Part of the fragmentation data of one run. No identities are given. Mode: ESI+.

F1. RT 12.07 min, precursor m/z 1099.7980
strong (>30%): 505.387 617.403
medium (5-30%): 251.125 305.100 363.142 599.392
weak (<5%): 333.131 487.376

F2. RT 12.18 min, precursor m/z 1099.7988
strong (>30%): 363.142 505.387 617.403
medium (5-30%): 251.125 305.100 599.392
weak (<5%): 333.131 487.376 581.384

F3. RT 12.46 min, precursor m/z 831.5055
strong (>30%): 432.228 609.307 627.318
medium (5-30%): 81.071 160.076 255.149 267.150 285.160 311.139 414.218 567.298
weak (<5%): 95.086 228.126 253.134 256.156 353.150 507.280 511.270 525.288 566.292 583.293 584.300

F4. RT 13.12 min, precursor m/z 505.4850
strong (>30%): 292.300 310.310 505.484
medium (5-30%): 128.118 196.181 251.162 395.400 420.395
weak (<5%): 206.929 224.940 232.929 334.321 336.887 352.330 354.895 437.421

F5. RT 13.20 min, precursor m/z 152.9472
strong (>30%): 111.969
medium (5-30%): 88.953 89.003 98.008 102.023 107.002 112.018 117.960 129.979 130.017 135.970
weak (<5%): 88.005 95.050 100.014 107.086 109.020 111.056 111.092 115.965 125.060 135.081 140.976

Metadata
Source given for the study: environmental samples
MS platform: Q Exactive
Preparation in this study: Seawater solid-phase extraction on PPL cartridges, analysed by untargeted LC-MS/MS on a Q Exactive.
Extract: PPL solid-phase extraction
Material: coastal sea water DOM
Title: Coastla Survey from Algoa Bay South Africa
